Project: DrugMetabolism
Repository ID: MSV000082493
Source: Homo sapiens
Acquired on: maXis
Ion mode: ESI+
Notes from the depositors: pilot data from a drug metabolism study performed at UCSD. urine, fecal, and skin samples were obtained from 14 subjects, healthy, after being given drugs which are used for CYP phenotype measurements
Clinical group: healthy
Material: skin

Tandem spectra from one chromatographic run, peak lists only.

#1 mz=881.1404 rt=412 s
101.0919 296
108.0811 214
115.0701 438
117.0868 511
137.1033 445
157.1186 272
159.1381 218
166.1245 525
175.1310 999
195.1468 164
204.1534 330
233.1715 801
262.1940 632
291.2166 824
349.2571 468
367.2739 170
425.3188 185
465.3414 168

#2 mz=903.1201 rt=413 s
157.1232 51
175.1294 30
215.1411 40
233.1680 49
244.1668 35
358.6545 26
389.2689 43
498.2727 26
621.4191 39
795.5435 34
853.5950 35
895.2678 26
899.6716 39
900.1416 76
900.6141 69
900.6589 40
901.6144 227
903.1205 999

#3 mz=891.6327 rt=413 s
115.0704 419
117.0860 674
175.1275 393
185.1128 419
186.1188 725
215.1431 919
233.1731 387
244.1641 812
273.1865 915
302.2053 819
389.2683 458
447.3030 458
505.3332 802
679.4568 445
737.5034 454
887.5994 590
888.0958 999
888.6097 754

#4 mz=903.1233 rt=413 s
99.0762 38
101.0946 44
175.1254 54
215.1604 43
360.2501 31
447.2810 86
621.4138 36
681.4671 31
737.4821 34
737.5041 32
795.5141 54
892.1289 46
899.6680 31
900.1458 122
900.6474 165
901.1549 61
901.6149 254
903.1217 999

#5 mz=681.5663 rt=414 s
101.0892 25
108.0821 62
115.0681 23
117.0867 118
137.1024 82
166.1257 44
175.1319 114
204.1535 29
233.1717 109
291.2176 33
337.1050 435
338.1097 65
365.1349 999
366.1390 216
367.1334 37
483.3584 21
679.5460 20
681.5615 368

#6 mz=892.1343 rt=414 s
117.0867 945
157.1200 350
175.1302 538
186.1213 814
215.1442 710
233.1731 651
244.1639 877
273.1852 999
302.2088 809
331.2301 468
349.2610 348
360.2468 405
389.2649 509
418.2953 432
447.2925 400
505.3348 414
563.3718 389
888.1048 330

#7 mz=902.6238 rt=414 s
99.0748 25
117.0888 29
175.1290 38
206.1574 25
215.1412 25
302.2149 31
389.2474 35
447.2964 30
563.3865 37
813.1087 24
898.6579 23
899.6344 29
899.6812 27
899.9591 23
900.0007 25
900.1394 67
900.6426 185
902.6246 999

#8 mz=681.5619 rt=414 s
87.0355 18
108.0827 52
115.0712 40
117.0873 83
175.1287 91
233.1727 93
291.2085 24
337.1053 506
338.0547 17
338.1084 68
349.2600 18
353.2679 18
365.1366 999
366.1394 270
367.1347 40
425.3162 27
679.5484 45
681.5637 483

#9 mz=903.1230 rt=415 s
117.0876 35
175.1290 48
186.1171 30
215.1472 44
244.1650 24
302.2223 27
447.3007 25
448.2969 24
505.3335 28
563.3778 40
679.4664 26
795.5483 28
853.5909 24
900.1562 134
900.6503 104
901.1562 126
901.6067 45
903.1237 999

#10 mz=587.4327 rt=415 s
77.0522 97
87.0382 115
108.0804 752
115.0712 320
117.0871 999
137.1039 342
147.1078 100
166.1253 185
175.1289 569
176.1427 150
192.1076 107
233.1736 532
262.1953 202
291.2087 122
309.2243 117
367.2647 147
558.0238 180
585.5002 145

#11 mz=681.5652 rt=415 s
87.0378 25
101.0917 47
108.0819 80
115.0704 32
117.0861 76
157.1210 35
175.1068 17
175.1297 20
231.1532 17
233.1735 67
283.2596 26
337.1028 433
338.1070 109
365.1355 999
366.1391 195
367.1400 35
679.5522 27
681.5627 521

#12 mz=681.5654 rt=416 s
99.0730 24
108.0816 65
115.0692 36
117.0860 134
137.1034 52
175.1319 144
176.1376 22
233.1747 20
337.1027 519
338.1080 56
365.1356 999
366.1395 218
367.1431 26
513.2646 24
569.3198 26
625.3822 19
679.5436 52
681.5627 619

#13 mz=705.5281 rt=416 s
99.0773 65
101.0891 59
108.0808 122
115.0714 79
115.1066 72
117.0861 347
166.1255 59
175.1293 83
227.1982 119
231.1542 62
233.1774 212
283.2594 158
309.2327 65
309.2810 149
365.1346 999
366.1387 142
367.2725 56
702.5093 74

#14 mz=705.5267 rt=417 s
108.0788 108
115.0715 107
115.1081 231
117.0865 427
118.0921 68
157.1182 61
166.1266 80
173.1541 167
174.1412 69
175.1316 168
227.1992 95
231.1981 55
233.1723 109
283.2638 226
291.2142 79
349.2560 66
365.1375 999
366.1423 132

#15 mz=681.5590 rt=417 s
101.0905 25
108.0819 31
117.0854 103
137.1038 26
175.1313 120
233.1718 52
234.1772 29
337.1039 408
338.0785 22
338.1105 48
365.1370 999
366.1381 254
367.1407 43
513.2524 19
619.9940 19
625.3806 48
679.5540 28
681.5652 539

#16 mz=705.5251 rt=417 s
101.0906 53
108.0787 73
115.0723 78
115.1076 243
117.0868 277
157.1172 64
166.1251 56
173.1506 138
175.1290 288
233.1742 215
283.2622 80
284.2720 63
291.2181 155
292.2234 49
309.2802 58
365.1361 999
366.1420 117
703.5119 56

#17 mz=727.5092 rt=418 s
173.1338 64
173.1741 75
308.2874 75
309.2785 391
310.2820 170
353.2825 75
387.2326 69
664.4619 119
685.4350 77
724.6224 85
724.8154 96
725.0333 168
725.1678 144
725.2325 110
725.5010 67
725.5859 734
725.8408 62
727.5051 999

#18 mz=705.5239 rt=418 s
99.0797 101
115.0693 137
115.1084 225
116.0790 44
117.0865 390
157.1147 57
159.1345 45
173.1505 124
175.1312 396
227.1972 47
231.1946 79
233.1739 220
283.2609 97
291.2166 76
292.2253 46
309.2693 54
365.1360 999
366.1318 123

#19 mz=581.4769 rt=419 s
111.1169 32
155.1367 30
245.2237 42
281.2444 44
282.2599 44
299.2587 36
318.9012 28
326.3045 29
340.3196 35
365.1281 28
440.9354 28
563.5649 29
564.5201 27
576.9823 29
578.6597 115
579.4932 98
579.6623 49
581.4713 999

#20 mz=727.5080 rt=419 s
108.0803 68
117.0865 123
173.1530 84
175.1357 75
177.1232 47
214.1610 60
309.2760 190
327.6893 45
330.2345 79
357.3270 50
380.7512 68
389.2501 50
723.5793 73
725.0379 139
725.5375 170
725.5876 349
725.8256 81
727.5079 999

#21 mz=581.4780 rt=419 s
149.1296 20
155.0732 24
166.1198 22
192.9838 36
207.1734 21
207.9922 25
223.0932 27
267.1613 21
285.0415 25
412.3626 25
455.9933 24
577.4270 23
578.4564 23
578.6492 34
579.4932 108
579.5354 33
579.6657 42
581.4774 999

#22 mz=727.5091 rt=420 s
101.0913 62
117.0868 44
186.1220 49
231.1957 57
233.1747 54
289.2464 44
301.2221 63
309.2775 198
371.2386 51
685.4340 52
716.5170 56
724.8178 65
725.0254 152
725.1484 52
725.4965 234
725.5875 382
725.8370 65
727.5039 999

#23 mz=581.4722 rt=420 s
213.1903 24
247.8249 23
252.0479 23
279.2715 30
283.1572 26
309.2748 30
351.2306 30
395.3712 30
396.3692 39
411.3657 90
412.3690 33
481.3882 26
502.5941 24
558.0129 24
578.5197 24
578.6700 42
579.4999 115
581.4745 999

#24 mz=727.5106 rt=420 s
81.0244 46
115.1046 76
251.8132 46
262.1948 42
291.2220 76
309.2789 117
313.8415 45
365.1348 45
685.4402 46
719.3798 50
723.6204 44
724.5811 60
725.0204 154
725.1512 60
725.4918 189
725.5917 432
725.8221 186
727.5066 999

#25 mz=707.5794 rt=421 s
99.0766 54
101.0901 78
108.0838 64
115.0666 61
115.1039 63
117.0867 261
157.1201 60
173.1492 87
175.1309 199
224.1668 71
233.1710 151
291.2188 67
349.2582 61
365.1349 700
366.1399 235
367.1433 48
704.5121 49
707.5798 999

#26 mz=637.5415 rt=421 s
157.0882 85
170.7999 109
195.1317 61
224.1673 74
225.8193 92
256.2290 72
321.1328 72
325.1966 118
337.1065 212
423.3582 76
436.3216 79
591.0297 70
605.4426 81
634.4317 70
635.4203 68
635.4883 79
635.5318 207
637.5379 999

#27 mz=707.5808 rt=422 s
101.0924 92
108.0815 129
115.0710 42
115.1060 104
117.0859 149
118.0888 33
137.1029 73
159.1346 38
166.1203 41
173.1500 97
175.1323 168
231.1969 36
233.1735 128
365.1355 583
366.1417 206
367.1429 41
407.2962 40
707.5801 999

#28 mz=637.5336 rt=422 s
157.1214 45
210.8891 48
217.0464 38
227.1967 60
231.0273 36
243.2079 35
248.1807 49
260.2278 40
290.1454 40
295.0670 43
325.1920 65
337.1149 45
423.3632 46
547.4628 39
594.3726 38
634.9727 46
635.5332 68
637.5374 999

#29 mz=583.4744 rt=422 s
157.1203 35
195.1437 35
246.1230 31
262.2588 52
264.1727 35
395.3673 137
396.3668 49
411.3520 51
412.3618 60
413.3722 37
455.9926 35
475.9904 38
558.0203 131
562.5160 49
563.5148 45
580.5059 51
581.4768 999
583.4821 89

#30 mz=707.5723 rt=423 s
99.0779 34
101.0899 55
108.0803 72
115.0712 72
115.1076 69
117.0848 234
118.0902 38
137.1060 70
159.1364 45
173.1529 103
175.1290 163
233.1721 75
253.8415 40
255.2326 34
291.2120 67
365.1370 810
366.1415 390
707.5790 999

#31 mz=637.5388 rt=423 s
109.0973 37
115.0712 38
165.1622 45
207.0200 35
217.1296 35
235.2081 37
263.8964 35
303.1575 50
337.1038 90
364.2360 38
367.1864 39
423.3657 89
481.4051 37
579.5469 52
608.6368 38
609.7540 47
635.5182 165
637.5402 999

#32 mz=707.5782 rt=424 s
87.0383 75
99.0740 46
108.0831 53
115.0728 33
115.1107 38
117.0853 202
137.1032 56
175.1318 48
215.1466 57
227.2022 39
233.1548 56
233.1918 45
234.1726 48
255.2273 35
365.1346 999
366.1375 175
407.3010 38
707.5789 976

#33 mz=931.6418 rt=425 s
156.0901 41
175.1317 56
186.1218 71
233.1686 46
244.1608 41
389.7759 48
544.8272 40
678.4261 46
738.5073 43
748.5441 51
795.5510 53
853.5797 48
880.2455 41
927.7226 41
928.6605 53
929.1664 115
929.6733 154
931.6419 999

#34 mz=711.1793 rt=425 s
101.0913 59
108.0812 191
117.0886 118
137.1035 128
157.1147 77
166.1249 119
175.1323 164
186.1217 72
365.1349 523
366.1376 216
367.1407 86
447.2918 86
564.3740 67
707.4933 93
707.5794 999
708.5832 871
709.4744 69
709.5880 326

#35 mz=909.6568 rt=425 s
87.0391 214
99.0766 423
101.0920 172
115.0709 257
117.0839 777
137.1026 214
159.1376 184
175.1303 912
204.1519 316
224.1759 179
233.1735 999
234.1790 189
262.1952 401
291.2167 670
291.7198 169
320.2401 179
349.2617 354
367.2803 237

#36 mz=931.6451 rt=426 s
156.0898 35
175.1319 66
197.0827 35
206.1396 76
235.1537 39
281.1799 42
387.2578 34
389.2439 35
409.2730 36
429.7864 38
545.3912 34
621.3770 46
680.4570 47
796.5353 51
911.6331 35
929.1574 194
929.6767 202
931.6415 999

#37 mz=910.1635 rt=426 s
87.0374 219
99.0761 336
101.0900 188
108.0823 442
115.0715 290
117.0865 798
157.1203 440
166.1266 259
175.1305 999
195.1465 241
204.1542 391
233.1727 953
262.1939 473
291.2197 755
292.2141 219
349.2577 620
425.3143 219
657.4771 216

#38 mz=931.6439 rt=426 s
117.0865 56
157.1196 43
175.1249 36
215.1626 32
291.2153 40
337.1144 33
379.1559 35
505.3318 69
563.3791 54
622.3893 48
679.4610 48
737.5207 34
795.5462 48
928.6527 38
928.7061 58
929.1583 113
929.6731 168
931.6442 999

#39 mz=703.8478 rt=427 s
108.0805 187
115.0717 185
117.0871 540
137.1043 139
140.0888 67
157.1174 103
166.1261 218
175.1306 692
195.1510 82
224.1696 71
233.1757 315
242.1611 71
291.2088 73
309.2779 351
365.1359 999
366.1378 138
523.3750 73
530.3824 75

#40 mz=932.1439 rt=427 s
117.0885 31
175.1341 30
186.1243 35
206.1381 40
233.1735 35
235.1585 38
244.1593 72
262.1935 29
505.3325 39
795.5494 37
796.5477 38
928.6526 43
929.0184 33
929.1725 124
929.6689 220
930.1851 74
930.6193 59
932.1451 999

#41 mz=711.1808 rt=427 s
81.0238 119
115.0726 190
117.0849 172
137.1025 107
175.1305 280
177.1148 109
186.1231 121
215.1468 244
233.1756 184
236.1578 93
253.8487 97
302.2094 95
365.1354 749
366.1381 422
505.3259 123
707.5786 999
708.5859 935
709.5880 262

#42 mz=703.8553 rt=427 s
87.0387 187
99.0761 288
101.0914 119
108.0820 281
115.0724 88
117.0847 245
137.1036 360
157.1190 115
173.1144 142
175.1334 677
204.1559 106
233.1724 162
307.2721 99
309.2786 414
310.2785 110
349.2541 126
365.1348 999
366.1392 261

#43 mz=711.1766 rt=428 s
87.0352 230
101.0896 162
115.0698 246
117.0856 401
137.1034 176
157.1203 187
175.1301 406
186.1237 336
195.1462 171
233.1722 252
235.1627 349
365.1351 999
366.1397 753
447.3001 160
707.4833 157
707.5797 980
708.5867 720
709.5887 357

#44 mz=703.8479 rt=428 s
108.0822 133
115.0715 227
117.0869 535
118.0912 108
137.1069 159
157.1186 102
166.1213 138
173.1168 112
175.1285 417
177.1376 97
233.1709 364
291.2133 106
292.2180 95
309.2819 148
365.1364 999
366.1369 239
425.3135 85
644.3908 80

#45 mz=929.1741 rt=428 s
115.0727 999
186.1383 609
233.1727 812
256.1548 500
302.2132 624
302.7070 484
339.2629 515
447.3014 687
448.2864 562
514.8531 500
561.3618 624
621.4092 765
677.4414 796
679.4819 515
795.5447 843
853.6061 843
924.2171 577
927.4698 609

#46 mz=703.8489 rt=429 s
99.0753 63
108.0817 158
117.0856 742
137.1023 169
157.1192 143
166.1267 295
175.1308 479
176.1348 150
195.1456 173
204.1526 82
233.1739 243
234.1832 67
291.2129 177
297.2784 71
309.2753 171
349.2527 210
365.1342 999
366.1372 194

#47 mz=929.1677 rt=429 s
117.0850 236
175.1300 399
244.1637 331
273.1990 331
302.2121 264
389.2492 236
447.2964 275
505.3346 466
564.3865 191
679.4497 314
738.5157 202
795.5471 331
854.5836 438
909.7432 191
922.1725 196
926.6959 213
927.1719 253
929.1758 999

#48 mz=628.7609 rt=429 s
87.0393 100
117.0863 235
157.1189 100
175.1260 219
251.8240 100
261.1385 233
262.1263 98
283.2675 137
305.8695 144
319.1909 126
328.1794 156
349.2613 135
447.3047 105
478.1544 135
561.4337 93
621.4218 88
625.0295 133
628.7598 999

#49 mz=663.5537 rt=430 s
81.0663 53
163.0985 66
255.2356 59
256.2323 56
309.2841 56
325.1534 50
325.1961 54
327.0848 45
337.1146 45
459.9500 43
495.2702 91
496.2658 54
602.4691 43
607.3878 80
655.0874 48
661.5035 58
661.5574 51
663.5524 999

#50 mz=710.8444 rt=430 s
101.0933 62
117.0870 314
137.1048 131
157.0968 87
175.1349 150
195.1459 65
215.8208 72
233.1741 174
235.1544 110
273.1871 78
302.2047 73
365.1366 999
366.1371 184
389.2489 76
505.3386 103
707.5761 488
708.4954 97
708.5836 219

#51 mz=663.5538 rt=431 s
171.1752 36
178.1145 32
225.1158 35
251.0417 44
255.2350 58
280.2621 36
313.2935 32
331.7254 39
337.1032 50
354.1367 34
428.2646 44
495.2634 40
551.3270 66
587.5447 32
607.3941 101
621.3491 35
643.6033 32
663.5522 999

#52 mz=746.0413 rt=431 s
99.0740 500
108.0793 561
115.1118 324
117.0857 999
118.0900 475
137.1012 479
157.1212 362
173.1163 176
173.1525 599
175.1301 875
195.1466 679
214.1525 344
215.1436 179
231.1945 286
233.1730 496
272.2119 203
291.2169 220
337.2382 183

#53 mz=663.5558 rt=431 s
108.0847 33
175.1277 30
196.1334 34
244.1563 28
255.2255 32
267.1727 40
283.2522 28
291.1590 32
371.0619 32
449.3099 25
459.2884 25
464.5280 28
495.2659 58
528.3408 26
551.3303 43
580.3220 26
660.5289 43
663.5558 999

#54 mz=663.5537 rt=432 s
255.2255 54
284.2648 38
311.2880 69
348.2146 38
373.0487 34
379.1187 37
397.3817 38
425.7409 38
439.2122 45
471.3224 39
495.2691 77
496.2700 42
504.8324 40
551.3273 115
607.3863 74
644.5842 40
659.5474 38
663.5532 999

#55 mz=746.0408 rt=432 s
79.0583 196
99.0734 371
108.0802 658
115.0703 584
117.0885 874
137.1039 520
173.1505 577
175.1317 999
185.1306 283
214.1498 223
231.1911 236
233.1713 594
234.1741 273
243.1752 307
291.2118 219
715.5079 243
742.5973 203
743.5452 192

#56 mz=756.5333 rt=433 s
101.0956 113
117.0859 332
137.1057 185
173.1496 173
175.1391 95
247.8276 157
267.8401 106
331.2120 100
331.2429 139
438.7960 157
458.3036 113
561.3441 95
752.8941 142
753.5903 113
753.6068 173
754.0294 121
754.0677 167
756.5306 999

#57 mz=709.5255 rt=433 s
99.0756 81
108.0824 101
115.0706 132
117.0869 232
137.1040 104
166.1239 159
175.1299 139
186.1252 70
215.1504 68
233.1716 53
244.1649 151
291.2146 107
302.2124 55
365.1358 999
366.1411 302
367.1489 70
447.2938 71
707.5830 233

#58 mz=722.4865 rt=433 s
117.0854 999
159.1360 418
166.1264 290
175.1265 333
233.1718 496
248.0483 354
248.1719 489
273.1875 361
291.2072 411
349.1383 312
438.2907 383
467.7498 305
551.3218 489
607.3845 376
608.4008 439
641.4101 347
663.4516 567
679.4604 390

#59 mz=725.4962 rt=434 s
99.0761 272
115.0698 232
117.0867 849
175.1306 474
195.1470 189
224.1632 232
233.1758 491
349.2581 192
525.3376 179
551.3231 315
607.3962 219
608.3969 266
663.4516 866
664.4560 385
679.4559 309
723.5031 169
723.9674 169
725.4938 999

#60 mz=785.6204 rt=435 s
99.0746 121
108.0806 111
117.0850 219
137.1000 98
166.1228 111
175.1332 143
176.1362 71
232.8417 76
233.1709 170
331.2333 150
349.2578 71
505.3394 74
782.2222 126
783.5389 491
783.6365 207
783.7180 94
783.8732 478
785.6111 999

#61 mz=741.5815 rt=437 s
101.0913 109
108.0824 130
115.1026 103
117.0842 274
166.1216 173
175.1293 336
224.1736 98
233.1651 225
243.1780 83
307.1673 81
309.2776 88
411.3618 94
423.1904 83
433.2970 156
513.3066 81
738.5246 81
739.6001 252
741.5885 999

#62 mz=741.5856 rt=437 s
87.0354 104
108.0780 110
117.0838 253
137.0979 115
157.1174 118
166.1252 152
175.1307 177
233.1752 228
251.1841 82
283.2619 75
299.2567 77
309.2223 85
402.9370 77
411.1803 74
737.5093 82
738.7397 90
739.5991 177
741.5846 999

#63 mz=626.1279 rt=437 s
117.0819 10
175.1301 11
477.9852 13
540.0057 18
541.0091 38
542.0150 13
559.0248 13
622.0302 115
623.0319 999
624.0323 170

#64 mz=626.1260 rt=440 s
108.0812 28
117.0852 51
175.1317 30
212.9140 38
243.9372 24
246.9185 32
247.9320 50
267.9436 33
269.9377 23
287.9457 26
289.9461 29
331.9554 40
477.9840 27
541.0128 47
559.0164 24
622.0254 146
623.0321 999
624.0331 193

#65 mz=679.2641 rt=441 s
135.1048 16
227.0806 16
227.2067 13
235.1629 22
255.2290 48
257.2483 20
337.1036 417
338.1107 104
365.1371 999
366.1411 315
367.1397 69
406.1595 15
443.9044 17
455.1785 13
571.7054 13
621.3993 13
635.0713 16
677.5558 21

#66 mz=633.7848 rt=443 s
99.0765 215
108.0785 528
115.0710 259
117.0874 423
137.1087 188
157.1218 157
166.1235 348
175.1297 399
186.1253 239
195.8021 426
215.1478 999
224.1703 191
233.1734 375
302.7085 181
389.2491 150
447.2971 320
505.3320 170
563.3667 198

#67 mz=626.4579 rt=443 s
99.0758 35
108.0801 37
117.0857 110
137.1029 43
175.1290 77
227.9308 20
233.1753 36
247.9337 25
250.9065 21
267.9399 24
287.9448 20
476.9957 21
478.9917 35
541.0101 67
559.0135 40
622.0291 68
623.0307 999
624.0314 244

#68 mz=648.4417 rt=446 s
101.0901 12
117.0897 12
137.1000 10
247.8240 12
267.1700 27
291.2170 14
337.1042 999
338.1086 127
495.3262 11
505.3272 12
645.4804 19
648.4418 263

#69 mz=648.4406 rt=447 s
99.0763 19
175.1197 13
186.1215 12
271.8333 13
290.1507 17
305.8697 19
306.2086 14
337.1049 999
338.1084 148
415.2248 15
415.7478 13
433.9508 13
447.2995 14
474.7663 13
577.5542 15
621.4230 21
643.2518 13
648.4432 336

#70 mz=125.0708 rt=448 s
83.0568 153
84.0377 299
84.0502 270
92.9426 114
101.9405 130
104.9457 78
107.0555 169
115.9603 999
116.9675 719
118.9652 65

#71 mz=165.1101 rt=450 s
82.0567 22
83.0441 27
83.0592 70
120.0436 27
123.0449 38
123.0881 35
125.0772 60
131.0554 31
132.0364 34
143.9637 24
147.0539 43
148.0838 164
148.1052 29
165.1087 999

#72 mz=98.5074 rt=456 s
77.9948 66
78.0336 89
86.9983 999
87.9982 79
88.9936 94
90.9816 89
96.0054 226
96.8902 61
97.0032 205

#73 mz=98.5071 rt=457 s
77.9905 138
86.0017 95
86.9982 999
87.9952 73
90.9517 49
96.0043 472
